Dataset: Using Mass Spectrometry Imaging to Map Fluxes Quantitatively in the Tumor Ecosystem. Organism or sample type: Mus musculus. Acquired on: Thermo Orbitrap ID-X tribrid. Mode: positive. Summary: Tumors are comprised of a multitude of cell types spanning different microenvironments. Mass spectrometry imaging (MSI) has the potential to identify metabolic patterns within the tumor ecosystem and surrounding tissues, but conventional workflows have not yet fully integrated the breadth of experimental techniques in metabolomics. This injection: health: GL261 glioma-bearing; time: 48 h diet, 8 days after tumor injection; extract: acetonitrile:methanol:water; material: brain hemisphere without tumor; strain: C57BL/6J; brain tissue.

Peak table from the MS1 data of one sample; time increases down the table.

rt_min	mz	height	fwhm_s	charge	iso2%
15.24	173.081	4.2e3	16	-	-
15.24	154.123	2.9e3	45	-	-
15.24	146.081	2.6e3	129	-	-
15.24	149.023	2.5e3	91	-	-
15.24	150.091	2.3e3	71	-	-
15.27	158.154	6.9e3	14	-	-
15.27	258.932	2.1e3	43	-	-
15.27	78.009	2.1e3	22	-	-
15.31	91.029	7.5e3	26	-	-
15.31	188.070	6.5e3	31	-	-
15.31	171.149	5.0e3	57	-	-
15.31	110.060	3.4e3	20	-	-
15.31	100.112	3.4e3	39	-	-
15.31	456.854	3.0e3	18	-	-
15.31	155.070	2.9e3	29	-	-
15.31	97.076	2.6e3	20	-	-
15.31	90.055	2.1e3	10	-	-
15.34	528.899	2.3e4	119	-	-
15.34	552.845	1.7e4	117	-	-
15.34	270.148	8.8e3	105	-	-
15.34	139.123	7.3e3	18	-	-
15.34	128.071	4.7e3	33	-	-
15.34	159.113	4.3e3	8	-	-
15.34	199.180	3.6e3	28	-	-
15.34	124.059	2.8e3	79	-	-
15.34	588.838	2.2e3	20	-	-
15.37	80.049	5.9e3	12	-	-
15.37	128.953	5.2e3	18	-	-
15.37	170.117	3.8e3	14	-	-
15.37	566.846	3.3e3	37	-	-
15.37	110.071	3.2e3	35	-	-
15.37	140.082	2.3e3	16	-	-
15.37	141.066	2.3e3	39	-	-
15.40	114.091	7.9e3	30	-	-
15.40	84.044	4.8e3	16	-	-
15.40	116.071	4.7e3	30	-	-
15.40	105.954	4.2e3	18	-	-
15.40	89.060	4.2e3	16	-	-
15.40	374.909	4.0e3	18	-	-
15.40	99.055	4.0e3	10	-	-
15.40	143.039	3.5e3	8	-	-
15.40	159.061	2.9e3	10	-	-
15.40	109.076	2.9e3	18	-	-
15.40	113.034	2.2e3	35	-	-
15.47	122.095	1.9e4	29	-	-
15.47	158.959	1.9e4	14	1	-
15.47	277.972	6.7e3	33	-	-
15.47	353.939	5.6e3	121	-	-
15.47	188.070	5.2e3	12	-	-
15.47	163.133	5.2e3	29	-	-
15.47	236.934	5.2e3	24	-	-
15.47	105.055	4.0e3	26	-	-
15.47	259.962	2.4e3	20	-	-
15.50	121.086	7.8e3	12	-	-
15.50	704.863	7.2e3	105	-	-
15.50	130.966	6.4e3	22	-	-
15.50	728.808	6.1e3	37	-	-
15.50	80.049	5.9e3	22	-	-
15.50	125.107	3.3e3	30	-	-
15.50	126.055	3.2e3	12	-	-
15.50	91.054	3.2e3	14	-	-
15.50	120.081	2.2e3	43	-	-
15.54	193.998	5.3e4	135	-	-
15.54	552.857	1.3e4	121	-	-
15.54	86.060	6.8e3	14	-	-
15.54	123.100	5.5e3	10	-	-
15.54	96.044	3.6e3	24	-	-
15.54	392.915	3.0e3	109	-	-
15.54	116.143	2.8e3	20	-	-
15.57	352.928	2.0e4	22	-	-
15.57	220.932	5.1e3	14	-	-
15.57	792.760	2.3e3	32	-	-
15.57	456.909	2.2e3	101	-	-
15.60	84.044	4.1e3	8	-	-
15.63	130.159	1.2e4	30	-	-
15.63	177.975	1.2e4	49	-	-
15.63	88.076	5.9e3	28	-	-
15.63	128.953	5.1e3	16	-	-
15.63	159.113	4.6e3	16	-	-
15.63	612.824	3.4e3	33	-	-
15.63	74.060	3.4e3	28	-	-
15.63	151.061	3.1e3	14	-	-
15.63	110.060	2.6e3	8	-	-
15.67	173.477	9.3e3	34	-	-
15.67	157.028	7.2e3	12	-	-
15.67	161.050	7.0e3	16	-	-
15.67	170.118	3.9e3	16	-	-
15.70	180.044	2.2e3	22	-	-
15.73	103.956	7.3e3	16	-	-
15.73	390.882	5.6e3	85	-	-
15.73	102.055	4.3e3	20	-	-
15.77	131.118	8.9e3	22	-	-
15.77	112.051	7.6e3	18	-	-
15.77	86.060	7.0e3	16	-	-
15.77	280.993	2.2e3	14	-	-
15.80	164.067	3.1e3	43	-	-
15.90	112.051	8.3e3	8	-	-
